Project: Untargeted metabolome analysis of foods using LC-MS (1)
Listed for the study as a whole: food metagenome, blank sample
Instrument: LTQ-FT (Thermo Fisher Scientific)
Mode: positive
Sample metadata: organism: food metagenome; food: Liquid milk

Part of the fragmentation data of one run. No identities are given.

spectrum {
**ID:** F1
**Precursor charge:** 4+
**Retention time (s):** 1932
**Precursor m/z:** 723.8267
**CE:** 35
#m/e, Relative
690.694, 39
695.243, 399
699.716, 1000
706.487, 43
883.981, 38
889.688, 115
922.453, 142
978.104, 66
978.812, 73
1027.011, 95
1027.720, 94
1914.538, 34
1943.523, 52
1958.996, 34
1978.776, 42
1981.420, 189
1988.689, 41
1993.687, 87
}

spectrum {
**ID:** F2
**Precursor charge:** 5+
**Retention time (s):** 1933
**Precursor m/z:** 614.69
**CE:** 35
#m/e, Relative
414.446, 553
551.437, 234
563.413, 238
578.985, 233
583.512, 226
606.744, 198
647.596, 370
667.508, 165
676.175, 1000
704.080, 233
708.628, 197
915.331, 226
1914.020, 338
1931.421, 233
1935.881, 267
1954.242, 870
1960.375, 433
1990.131, 718
}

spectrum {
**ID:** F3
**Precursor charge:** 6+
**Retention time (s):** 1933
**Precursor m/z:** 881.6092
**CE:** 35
#m/e, Relative
795.593, 304
846.098, 500
868.749, 280
918.148, 626
1062.305, 403
1823.698, 901
1889.401, 1000
1919.636, 547
1941.620, 489
1951.674, 389
1959.208, 304
1974.675, 490
1975.723, 439
1978.742, 836
1980.294, 298
1990.173, 252
1996.942, 267
1999.176, 255
}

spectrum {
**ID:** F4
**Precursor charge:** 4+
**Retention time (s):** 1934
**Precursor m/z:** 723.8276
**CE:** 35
#m/e, Relative
690.712, 60
695.537, 311
699.776, 1000
916.559, 63
922.465, 101
978.374, 72
1027.161, 61
1907.743, 96
1909.341, 106
1917.888, 285
1922.280, 65
1946.927, 64
1956.571, 102
1964.310, 117
1979.798, 105
1993.416, 50
1994.571, 80
1996.522, 87
}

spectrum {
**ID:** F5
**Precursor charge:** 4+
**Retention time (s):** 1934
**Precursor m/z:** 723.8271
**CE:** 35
#m/e, Relative
420.756, 34
690.751, 77
695.450, 317
699.805, 1000
741.401, 33
889.885, 85
890.619, 49
922.451, 120
923.280, 33
934.813, 30
978.328, 86
979.172, 41
1027.279, 89
1028.064, 52
1949.413, 91
1974.201, 36
1977.248, 74
}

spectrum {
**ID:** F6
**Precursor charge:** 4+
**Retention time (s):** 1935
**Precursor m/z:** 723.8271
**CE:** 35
#m/e, Relative
420.737, 39
695.377, 353
699.677, 1000
741.470, 49
883.838, 78
889.549, 55
890.175, 57
922.540, 122
978.045, 80
978.962, 47
1027.337, 108
1028.379, 38
1927.382, 111
1968.695, 74
1973.313, 335
1985.494, 91
1997.213, 65
1999.943, 75
}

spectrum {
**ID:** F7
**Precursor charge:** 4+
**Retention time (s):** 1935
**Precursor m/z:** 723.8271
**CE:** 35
#m/e, Relative
690.763, 40
695.480, 314
699.888, 1000
889.998, 80
922.524, 84
923.341, 35
978.206, 55
983.685, 36
1027.259, 105
1947.782, 44
1951.200, 43
1955.371, 40
1956.605, 34
1970.995, 52
1983.497, 68
1984.204, 57
1991.266, 38
1993.615, 38
}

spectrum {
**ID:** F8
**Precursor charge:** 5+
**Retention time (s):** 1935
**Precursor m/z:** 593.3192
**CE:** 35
#m/e, Relative
412.185, 85
571.520, 54
577.623, 85
584.797, 46
617.651, 119
683.641, 65
687.511, 452
692.062, 1000
757.185, 46
865.804, 74
1882.006, 53
1920.502, 117
1928.914, 55
1937.994, 233
1947.259, 48
1976.178, 166
1983.396, 63
1998.738, 82
}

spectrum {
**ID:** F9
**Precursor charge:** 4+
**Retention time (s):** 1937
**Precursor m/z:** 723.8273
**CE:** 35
#m/e, Relative
690.923, 177
695.299, 425
699.627, 1000
889.956, 55
922.289, 106
978.486, 66
1027.148, 166
1880.546, 118
1881.868, 112
1902.979, 88
1942.097, 230
1959.685, 116
1967.957, 55
1973.514, 94
1988.708, 220
1989.666, 68
1990.730, 178
1991.739, 71
}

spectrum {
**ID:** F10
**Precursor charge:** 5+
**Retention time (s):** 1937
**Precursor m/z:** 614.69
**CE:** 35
#m/e, Relative
414.496, 1000
551.441, 426
563.315, 334
583.480, 302
604.471, 265
606.760, 242
643.171, 368
647.745, 711
672.296, 291
676.009, 708
676.701, 442
699.609, 279
704.085, 572
708.214, 253
915.191, 393
1980.867, 339
1993.801, 522
1998.139, 597
}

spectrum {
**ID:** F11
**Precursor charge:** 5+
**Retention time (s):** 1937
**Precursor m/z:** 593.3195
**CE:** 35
#m/e, Relative
340.206, 44
412.214, 59
571.759, 86
577.555, 91
617.683, 103
681.262, 43
682.627, 74
687.352, 176
687.971, 168
692.063, 1000
766.117, 49
865.842, 51
1882.676, 56
1978.254, 44
1980.328, 58
1984.749, 43
1986.173, 61
1988.872, 75
}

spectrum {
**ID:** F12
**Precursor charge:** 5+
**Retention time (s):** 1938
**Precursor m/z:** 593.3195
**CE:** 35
#m/e, Relative
412.168, 79
571.627, 82
577.566, 61
584.749, 35
617.549, 72
681.325, 32
682.928, 62
687.640, 350
692.119, 1000
765.968, 31
865.757, 86
866.743, 34
1871.239, 49
1952.308, 31
1954.327, 30
1965.866, 47
1989.526, 65
}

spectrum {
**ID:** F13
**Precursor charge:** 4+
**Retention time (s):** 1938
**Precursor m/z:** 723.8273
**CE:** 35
#m/e, Relative
464.370, 32
695.387, 283
699.835, 1000
711.276, 40
715.242, 35
741.451, 37
889.980, 73
922.536, 142
978.377, 57
1027.373, 180
1028.272, 41
1952.974, 65
1971.057, 115
1974.512, 141
1978.579, 64
1982.224, 53
1990.258, 100
1997.588, 202
}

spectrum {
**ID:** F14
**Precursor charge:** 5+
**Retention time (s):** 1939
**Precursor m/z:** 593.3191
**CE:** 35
#m/e, Relative
412.263, 47
571.608, 63
577.674, 90
578.534, 43
617.606, 87
681.129, 40
687.557, 443
692.061, 1000
809.316, 37
865.710, 55
1907.474, 37
1935.506, 173
1949.895, 49
1952.388, 62
1954.662, 85
1971.169, 58
1982.183, 59
1992.533, 99
}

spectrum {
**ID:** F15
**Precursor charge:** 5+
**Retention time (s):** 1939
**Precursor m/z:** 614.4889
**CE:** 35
#m/e, Relative
414.493, 453
563.572, 225
566.805, 124
583.318, 182
602.677, 126
604.467, 191
647.767, 274
671.930, 352
676.364, 879
703.975, 171
898.382, 159
915.190, 217
1922.265, 159
1957.252, 1000
1969.563, 209
1977.829, 159
1992.467, 201
1998.128, 127
}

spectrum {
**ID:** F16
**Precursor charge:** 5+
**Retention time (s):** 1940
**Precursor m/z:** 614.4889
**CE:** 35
#m/e, Relative
414.540, 827
551.525, 383
563.339, 289
566.914, 325
578.918, 158
583.422, 273
604.527, 277
606.687, 378
643.309, 245
647.883, 535
671.992, 321
676.361, 1000
704.074, 415
708.279, 216
897.953, 122
906.730, 231
915.225, 260
1985.934, 163
}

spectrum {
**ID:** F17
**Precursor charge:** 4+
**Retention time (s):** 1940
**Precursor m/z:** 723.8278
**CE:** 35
#m/e, Relative
690.538, 84
695.137, 197
695.763, 229
699.626, 1000
700.284, 649
890.016, 125
922.512, 209
978.405, 75
1863.335, 133
1967.093, 366
1970.209, 187
1976.015, 143
1988.511, 248
1990.593, 76
1991.584, 552
1992.802, 132
1995.888, 99
1998.925, 534
}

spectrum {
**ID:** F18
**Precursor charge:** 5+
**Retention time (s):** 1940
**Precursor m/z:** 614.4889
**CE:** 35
#m/e, Relative
414.469, 397
551.341, 196
566.834, 215
583.340, 188
606.631, 151
647.677, 334
676.213, 438
703.872, 207
708.213, 215
1838.025, 188
1910.104, 154
1948.648, 430
1950.580, 237
1955.629, 256
1964.991, 327
1965.943, 539
1991.487, 1000
1994.331, 195
}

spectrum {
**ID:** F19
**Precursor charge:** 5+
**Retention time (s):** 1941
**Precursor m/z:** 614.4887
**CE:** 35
#m/e, Relative
414.539, 889
551.407, 431
579.029, 272
583.453, 282
604.253, 223
606.643, 408
647.782, 609
671.961, 275
676.331, 1000
703.990, 401
906.613, 246
915.209, 404
1887.558, 297
1948.893, 231
1970.501, 341
1982.749, 567
1985.771, 389
1992.254, 226
}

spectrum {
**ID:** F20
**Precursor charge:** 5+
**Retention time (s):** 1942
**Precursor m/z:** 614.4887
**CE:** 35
#m/e, Relative
414.559, 851
551.246, 198
563.273, 229
566.767, 165
579.037, 152
583.534, 305
604.355, 211
606.670, 280
643.259, 270
647.730, 423
671.909, 372
676.233, 1000
699.644, 215
703.969, 361
708.199, 193
898.136, 169
915.248, 382
1934.982, 176
}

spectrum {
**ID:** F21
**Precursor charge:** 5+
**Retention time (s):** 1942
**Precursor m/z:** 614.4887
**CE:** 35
#m/e, Relative
414.483, 598
551.717, 148
563.228, 125
566.844, 243
583.545, 180
604.560, 231
606.606, 309
643.345, 119
647.733, 409
671.755, 200
676.380, 1000
704.016, 246
734.655, 120
915.175, 181
1965.365, 118
1970.881, 115
1976.790, 394
1999.784, 269
}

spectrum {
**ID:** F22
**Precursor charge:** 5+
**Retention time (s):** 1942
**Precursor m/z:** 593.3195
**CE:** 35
#m/e, Relative
412.174, 61
571.758, 52
577.438, 79
617.633, 80
687.659, 288
691.524, 46
692.148, 1000
866.209, 56
1877.205, 65
1878.594, 87
1919.498, 52
1961.111, 362
1971.886, 119
1976.621, 77
1990.938, 71
1992.416, 45
1995.579, 399
1999.418, 73
}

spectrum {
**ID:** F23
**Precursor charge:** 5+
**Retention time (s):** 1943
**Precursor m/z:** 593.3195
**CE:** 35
#m/e, Relative
412.083, 72
571.569, 69
577.598, 63
617.699, 58
687.464, 250
692.023, 1000
865.669, 69
1904.694, 66
1905.819, 69
1909.759, 69
1925.405, 55
1927.336, 66
1963.987, 51
1965.635, 54
1981.684, 115
1986.883, 454
1996.989, 83
1998.274, 112
}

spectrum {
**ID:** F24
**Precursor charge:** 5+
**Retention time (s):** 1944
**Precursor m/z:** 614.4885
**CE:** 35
#m/e, Relative
414.477, 752
551.471, 211
563.300, 328
578.971, 201
604.372, 330
606.830, 312
643.382, 229
647.549, 301
648.275, 259
672.069, 254
676.237, 1000
704.442, 362
708.316, 295
897.891, 188
914.979, 218
915.801, 194
1915.794, 367
1959.359, 834
}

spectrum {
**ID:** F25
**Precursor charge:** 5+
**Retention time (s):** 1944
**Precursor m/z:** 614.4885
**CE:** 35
#m/e, Relative
414.430, 376
563.339, 145
567.019, 153
604.493, 208
606.576, 147
647.727, 211
671.968, 163
676.278, 653
703.934, 201
1890.452, 292
1954.736, 401
1958.741, 590
1961.982, 149
1974.887, 1000
1978.101, 182
1988.164, 138
1993.337, 560
1998.039, 176
}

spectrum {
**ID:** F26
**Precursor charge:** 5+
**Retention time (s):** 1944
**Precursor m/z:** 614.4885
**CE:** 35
#m/e, Relative
414.572, 967
551.460, 228
563.428, 255
566.950, 385
583.497, 425
604.401, 375
606.689, 378
643.408, 352
647.731, 633
671.720, 358
676.171, 957
676.904, 306
704.003, 278
708.269, 272
734.849, 281
1853.226, 293
1950.304, 1000
1989.758, 221
}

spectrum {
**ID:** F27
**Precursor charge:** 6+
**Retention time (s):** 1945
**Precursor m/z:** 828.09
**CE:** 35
#m/e, Relative
774.160, 74
808.027, 110
936.576, 91
937.466, 73
993.345, 83
1807.519, 130
1899.955, 99
1928.991, 312
1946.680, 281
1964.189, 119
1971.978, 1000
1972.838, 129
1978.313, 291
1979.009, 189
1979.679, 354
1982.906, 428
1996.655, 79
1998.153, 342
}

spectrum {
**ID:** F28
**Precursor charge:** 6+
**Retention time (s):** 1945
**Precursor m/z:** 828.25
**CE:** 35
#m/e, Relative
769.348, 297
774.312, 513
778.803, 246
787.395, 319
806.234, 281
810.939, 602
815.566, 330
935.868, 361
977.899, 325
1790.263, 866
1935.859, 833
1959.400, 981
1963.652, 310
1974.465, 406
1975.589, 388
1984.620, 1000
1988.896, 968
1995.202, 637
}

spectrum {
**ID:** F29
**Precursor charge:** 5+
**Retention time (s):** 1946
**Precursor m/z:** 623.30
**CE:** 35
#m/e, Relative
612.810, 37
614.135, 36
1785.107, 45
1839.344, 137
1855.920, 38
1876.339, 267
1935.344, 46
1946.705, 42
1953.188, 206
1957.951, 111
1960.840, 73
1970.501, 102
1973.462, 46
1976.633, 41
1980.125, 203
1993.287, 55
1996.459, 270
1998.878, 1000
}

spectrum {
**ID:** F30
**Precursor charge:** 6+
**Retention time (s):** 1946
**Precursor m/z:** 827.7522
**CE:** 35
#m/e, Relative
769.919, 272
774.277, 476
786.468, 200
787.897, 207
807.812, 294
810.541, 202
811.157, 165
869.893, 247
936.216, 235
993.922, 199
1916.028, 182
1934.758, 911
1954.518, 775
1973.181, 619
1976.117, 209
1976.756, 279
1987.461, 323
1988.859, 1000
}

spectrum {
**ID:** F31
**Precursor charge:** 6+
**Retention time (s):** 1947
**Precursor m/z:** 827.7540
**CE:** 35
#m/e, Relative
745.761, 242
774.009, 169
919.458, 211
972.726, 172
994.118, 237
1864.366, 185
1944.063, 606
1950.806, 192
1955.542, 1000
1956.854, 269
1959.682, 810
1961.471, 168
1977.728, 189
1981.564, 961
1985.388, 300
1993.133, 748
1997.260, 555
1999.251, 674
}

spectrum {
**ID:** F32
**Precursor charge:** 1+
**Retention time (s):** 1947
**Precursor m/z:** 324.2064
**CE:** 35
#m/e, Relative
268.214, 1000
}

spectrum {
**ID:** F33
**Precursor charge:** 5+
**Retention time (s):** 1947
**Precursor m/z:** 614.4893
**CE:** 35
#m/e, Relative
414.493, 750
551.484, 412
559.895, 160
563.365, 225
583.425, 225
606.737, 309
643.501, 379
647.735, 398
672.103, 365
676.331, 596
704.119, 306
708.265, 272
906.644, 175
915.553, 193
1909.816, 157
1964.834, 215
1968.389, 539
1978.141, 1000
}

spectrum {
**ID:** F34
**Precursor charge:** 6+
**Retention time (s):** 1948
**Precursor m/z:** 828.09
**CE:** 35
#m/e, Relative
745.558, 327
769.932, 282
774.332, 487
786.998, 327
810.779, 463
869.826, 204
936.293, 331
972.360, 220
993.507, 364
1851.298, 326
1929.892, 569
1944.261, 677
1965.825, 776
1982.566, 272
1991.550, 535
1993.869, 193
1995.712, 1000
1999.635, 278
}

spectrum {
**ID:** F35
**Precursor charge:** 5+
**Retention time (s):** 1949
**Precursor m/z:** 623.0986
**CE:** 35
#m/e, Relative
609.182, 222
612.602, 225
1885.696, 245
1888.347, 119
1896.588, 401
1904.704, 333
1911.787, 181
1938.514, 142
1952.241, 170
1960.258, 410
1965.861, 177
1976.446, 346
1977.123, 211
1980.840, 130
1982.656, 1000
1983.601, 446
1988.740, 276
1994.577, 298
}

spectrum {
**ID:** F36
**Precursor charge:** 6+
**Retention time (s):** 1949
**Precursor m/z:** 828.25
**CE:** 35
#m/e, Relative
769.874, 95
972.812, 164
1889.182, 102
1904.353, 91
1924.956, 216
1928.420, 108
1939.958, 839
1945.281, 292
1951.568, 388
1955.742, 321
1960.147, 180
1965.858, 389
1973.226, 1000
1977.010, 355
1986.153, 243
1988.496, 239
1995.919, 348
1999.598, 123
}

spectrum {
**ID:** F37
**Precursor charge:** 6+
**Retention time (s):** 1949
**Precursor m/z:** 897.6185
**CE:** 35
#m/e, Relative
918.409, 275
989.880, 591
1009.155, 443
1009.788, 902
1028.894, 350
1032.403, 290
1033.642, 294
1038.887, 286
1046.301, 270
1901.489, 907
1906.441, 694
1916.295, 1000
1935.711, 287
1944.600, 278
1982.629, 829
1995.398, 361
1996.474, 360
1999.348, 529
}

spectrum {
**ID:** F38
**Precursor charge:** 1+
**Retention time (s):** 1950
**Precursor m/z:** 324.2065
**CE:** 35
#m/e, Relative
268.151, 1000
}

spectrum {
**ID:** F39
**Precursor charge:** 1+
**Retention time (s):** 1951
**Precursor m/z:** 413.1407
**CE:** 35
#m/e, Relative
268.041, 31
281.080, 1000
}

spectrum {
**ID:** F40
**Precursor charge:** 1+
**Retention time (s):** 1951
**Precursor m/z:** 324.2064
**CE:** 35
#m/e, Relative
268.216, 1000
}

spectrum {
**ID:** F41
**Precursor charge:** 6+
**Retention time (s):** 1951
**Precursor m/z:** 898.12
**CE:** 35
#m/e, Relative
986.488, 243
1005.779, 178
1009.765, 599
1032.185, 449
1038.091, 227
1046.773, 210
1054.793, 179
1062.264, 193
1090.781, 201
1115.835, 188
1931.359, 259
1941.328, 794
1956.005, 269
1967.922, 176
1971.448, 351
1980.760, 400
1992.470, 518
1997.767, 1000
}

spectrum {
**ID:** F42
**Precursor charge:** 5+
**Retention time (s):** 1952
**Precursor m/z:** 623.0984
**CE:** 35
#m/e, Relative
1879.189, 1000
1895.493, 419
1920.430, 247
1942.004, 385
1947.034, 225
1950.598, 281
1960.172, 375
1963.766, 432
1977.437, 453
1981.059, 388
1982.600, 483
1984.263, 225
1987.876, 633
1992.309, 199
1993.638, 155
1996.344, 268
1997.018, 389
1997.919, 232
}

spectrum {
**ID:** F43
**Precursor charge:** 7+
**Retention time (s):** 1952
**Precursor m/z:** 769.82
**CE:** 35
#m/e, Relative
835.847, 114
871.122, 91
888.886, 117
917.585, 108
918.302, 171
1906.450, 91
1915.563, 376
1925.036, 113
1955.788, 132
1959.440, 276
1970.195, 101
1974.630, 148
1981.283, 179
1985.090, 108
1992.953, 1000
1995.516, 102
1997.254, 411
1998.920, 171
}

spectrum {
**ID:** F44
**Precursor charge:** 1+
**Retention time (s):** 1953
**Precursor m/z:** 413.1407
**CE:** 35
#m/e, Relative
281.135, 1000
}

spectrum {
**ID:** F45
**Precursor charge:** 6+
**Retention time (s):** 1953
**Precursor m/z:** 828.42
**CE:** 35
#m/e, Relative
765.425, 75
769.864, 71
774.288, 116
789.282, 93
806.518, 73
807.799, 77
811.000, 196
919.482, 72
1901.298, 107
1909.992, 385
1932.703, 76
1963.016, 113
1964.279, 172
1971.263, 1000
1972.643, 160
1991.084, 444
1994.215, 304
1998.398, 78
}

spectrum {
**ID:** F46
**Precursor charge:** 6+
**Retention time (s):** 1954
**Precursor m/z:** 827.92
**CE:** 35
#m/e, Relative
745.709, 267
769.854, 398
778.702, 287
807.660, 443
810.712, 665
919.152, 308
935.536, 777
936.629, 288
947.067, 377
993.123, 249
1875.636, 499
1889.688, 667
1958.111, 253
1964.240, 324
1969.140, 1000
1970.598, 242
1989.252, 259
1999.893, 250
}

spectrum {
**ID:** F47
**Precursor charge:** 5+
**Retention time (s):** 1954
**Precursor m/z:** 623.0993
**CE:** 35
#m/e, Relative
595.084, 32
609.087, 87
612.389, 47
614.444, 50
1850.857, 55
1898.597, 56
1918.409, 44
1922.584, 66
1928.094, 129
1944.524, 33
1952.218, 42
1958.420, 63
1961.290, 1000
1965.999, 65
1983.439, 527
1985.467, 50
1988.317, 38
1996.141, 66
}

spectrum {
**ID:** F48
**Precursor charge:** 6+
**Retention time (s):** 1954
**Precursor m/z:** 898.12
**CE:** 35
#m/e, Relative
884.007, 208
967.098, 186
983.951, 193
1009.724, 571
1046.371, 197
1888.285, 178
1895.328, 178
1904.824, 468
1935.203, 211
1940.902, 769
1950.898, 352
1964.515, 286
1965.871, 497
1984.143, 754
1990.642, 1000
1991.511, 311
1994.808, 311
1998.482, 196
}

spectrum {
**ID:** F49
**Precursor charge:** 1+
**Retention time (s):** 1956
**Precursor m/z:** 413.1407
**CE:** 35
#m/e, Relative
268.101, 32
281.091, 1000
}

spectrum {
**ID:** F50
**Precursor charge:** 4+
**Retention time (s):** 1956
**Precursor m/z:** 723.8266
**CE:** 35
#m/e, Relative
690.679, 174
691.490, 162
695.227, 586
695.829, 144
699.726, 1000
741.462, 135
922.544, 630
1026.992, 175
1027.783, 131
1912.316, 129
1934.747, 149
1956.209, 120
1956.991, 339
1961.264, 359
1973.591, 145
1980.624, 242
1993.501, 274
1997.168, 131
}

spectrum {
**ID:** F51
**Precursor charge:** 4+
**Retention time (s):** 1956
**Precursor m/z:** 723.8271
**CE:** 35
#m/e, Relative
690.653, 212
691.279, 129
695.346, 1000
699.785, 925
715.335, 92
741.333, 98
856.735, 96
883.974, 167
889.909, 137
916.402, 122
922.505, 452
978.320, 120
1027.158, 168
1028.106, 98
1906.208, 450
1942.393, 305
1951.353, 111
1987.211, 222
}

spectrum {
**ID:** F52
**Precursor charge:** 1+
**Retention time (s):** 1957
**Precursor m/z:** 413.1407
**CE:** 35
#m/e, Relative
269.130, 30
281.164, 500
282.126, 1000
}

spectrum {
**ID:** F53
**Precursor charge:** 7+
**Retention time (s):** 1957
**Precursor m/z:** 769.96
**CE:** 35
#m/e, Relative
841.674, 186
917.811, 181
1822.153, 239
1898.538, 1000
1902.839, 233
1941.742, 264
1948.980, 183
1963.887, 280
1969.367, 219
1970.614, 980
1981.169, 710
1982.104, 374
1983.781, 193
1984.638, 511
1985.445, 627
1988.930, 755
1990.775, 696
1998.362, 294
}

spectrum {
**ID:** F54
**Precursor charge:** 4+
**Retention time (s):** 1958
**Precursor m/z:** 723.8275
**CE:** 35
#m/e, Relative
690.900, 229
695.230, 995
695.833, 311
699.783, 1000
917.377, 133
922.363, 467
923.099, 130
1027.185, 232
1915.107, 126
1945.179, 391
1956.842, 611
1959.775, 404
1961.525, 181
1964.888, 477
1973.444, 172
1984.697, 137
1991.682, 133
1995.169, 286
}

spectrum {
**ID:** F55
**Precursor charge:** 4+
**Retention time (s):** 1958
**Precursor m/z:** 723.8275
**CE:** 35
#m/e, Relative
690.641, 270
691.360, 142
695.403, 890
699.735, 1000
706.526, 138
884.250, 176
890.150, 258
969.325, 159
978.316, 265
1028.187, 178
1924.504, 126
1939.126, 256
1945.307, 230
1951.488, 431
1968.125, 355
1968.945, 162
1972.874, 175
1982.826, 169
}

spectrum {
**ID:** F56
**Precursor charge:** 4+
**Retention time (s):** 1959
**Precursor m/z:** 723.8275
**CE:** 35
#m/e, Relative
690.832, 244
695.312, 1000
699.694, 750
889.873, 134
916.716, 152
922.502, 412
1027.253, 265
1028.108, 140
1813.298, 196
1873.631, 145
1908.641, 276
1930.161, 111
1945.947, 108
1962.950, 159
1971.784, 246
1983.086, 131
1985.318, 184
1990.316, 318
}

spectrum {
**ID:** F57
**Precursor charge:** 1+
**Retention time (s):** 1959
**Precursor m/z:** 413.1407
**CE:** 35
#m/e, Relative
269.074, 38
281.115, 501
282.132, 1000
}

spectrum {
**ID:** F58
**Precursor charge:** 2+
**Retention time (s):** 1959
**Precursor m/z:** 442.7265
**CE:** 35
#m/e, Relative
228.028, 111
357.144, 33
371.786, 132
372.443, 44
376.862, 61
385.696, 597
386.371, 43
399.473, 33
433.669, 102
528.239, 86
657.371, 1000
658.366, 93
}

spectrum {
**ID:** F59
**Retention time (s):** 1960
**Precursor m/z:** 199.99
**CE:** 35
#m/e, Relative
158.939, 1000
}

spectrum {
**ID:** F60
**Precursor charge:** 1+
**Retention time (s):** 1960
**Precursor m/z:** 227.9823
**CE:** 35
#m/e, Relative
186.915, 1000
}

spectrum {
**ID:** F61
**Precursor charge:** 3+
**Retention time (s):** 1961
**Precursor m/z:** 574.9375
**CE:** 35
#m/e, Relative
466.114, 32
531.124, 57
536.732, 668
542.606, 1000
563.798, 56
640.258, 48
748.939, 114
749.851, 32
798.256, 193
799.114, 47
}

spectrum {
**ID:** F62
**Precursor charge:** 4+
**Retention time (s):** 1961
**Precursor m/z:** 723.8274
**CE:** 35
#m/e, Relative
690.910, 170
695.307, 418
699.794, 353
922.374, 134
1890.068, 95
1910.660, 191
1942.093, 76
1964.809, 383
1965.435, 419
1966.309, 209
1969.707, 407
1972.834, 86
1976.350, 80
1979.644, 180
1980.380, 77
1992.367, 1000
1994.479, 108
1998.107, 116
}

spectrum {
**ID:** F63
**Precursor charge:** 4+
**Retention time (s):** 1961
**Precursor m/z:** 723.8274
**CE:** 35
#m/e, Relative
690.818, 245
695.311, 1000
699.804, 869
714.966, 151
883.844, 149
889.915, 151
916.616, 189
922.629, 469
1027.267, 387
1905.158, 275
1923.972, 156
1958.594, 362
1971.371, 207
1983.177, 149
1984.850, 166
1986.668, 224
1991.860, 196
1993.446, 154
}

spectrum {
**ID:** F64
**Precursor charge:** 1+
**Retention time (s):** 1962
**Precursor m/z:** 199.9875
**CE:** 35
#m/e, Relative
158.858, 1000
}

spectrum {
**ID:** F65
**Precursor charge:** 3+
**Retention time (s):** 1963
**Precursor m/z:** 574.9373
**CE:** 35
#m/e, Relative
536.838, 315
542.604, 1000
749.266, 86
797.880, 55
798.680, 43
}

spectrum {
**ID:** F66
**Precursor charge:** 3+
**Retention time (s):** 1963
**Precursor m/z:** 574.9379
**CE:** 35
#m/e, Relative
530.740, 38
536.699, 478
542.489, 1000
543.133, 36
749.395, 37
798.043, 98
}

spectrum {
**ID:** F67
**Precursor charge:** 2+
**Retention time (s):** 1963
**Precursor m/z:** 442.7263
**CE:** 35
#m/e, Relative
228.213, 150
357.080, 34
371.731, 143
376.813, 35
385.675, 417
386.296, 42
433.863, 32
528.463, 79
657.433, 1000
658.377, 112
}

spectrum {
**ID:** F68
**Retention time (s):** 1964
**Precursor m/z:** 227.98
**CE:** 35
#m/e, Relative
186.940, 1000
}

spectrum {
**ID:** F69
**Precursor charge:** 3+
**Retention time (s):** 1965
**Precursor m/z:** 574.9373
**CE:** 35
#m/e, Relative
536.737, 348
542.577, 1000
749.177, 71
798.115, 98
}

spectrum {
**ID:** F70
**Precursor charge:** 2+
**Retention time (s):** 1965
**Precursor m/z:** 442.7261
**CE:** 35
#m/e, Relative
228.080, 135
357.140, 46
371.804, 71
376.784, 46
385.719, 583
430.945, 35
433.701, 36
486.156, 30
528.385, 86
657.396, 1000
658.387, 80
}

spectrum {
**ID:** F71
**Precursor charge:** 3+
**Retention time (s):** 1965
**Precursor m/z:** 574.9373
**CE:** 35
#m/e, Relative
536.746, 232
542.643, 1000
749.755, 41
798.245, 89
}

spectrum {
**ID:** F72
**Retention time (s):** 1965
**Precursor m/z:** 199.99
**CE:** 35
#m/e, Relative
158.853, 1000
}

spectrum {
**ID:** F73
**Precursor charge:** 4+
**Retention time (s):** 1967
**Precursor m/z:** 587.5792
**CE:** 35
#m/e, Relative
550.249, 52
555.188, 372
576.419, 63
579.169, 51
620.902, 82
647.138, 50
701.760, 157
739.450, 87
740.253, 1000
1933.305, 56
1945.363, 83
1952.117, 63
1963.329, 58
1975.239, 54
1988.384, 483
1995.634, 87
1998.505, 213
1999.719, 93
}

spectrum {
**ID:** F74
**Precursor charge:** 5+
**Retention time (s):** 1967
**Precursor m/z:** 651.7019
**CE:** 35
#m/e, Relative
414.416, 349
598.107, 354
603.969, 427
619.275, 314
622.793, 610
626.021, 863
629.648, 446
641.706, 469
689.695, 490
690.475, 301
694.237, 504
718.390, 644
722.708, 1000
1901.404, 335
1953.118, 631
1974.092, 575
1985.311, 562
1988.233, 322
}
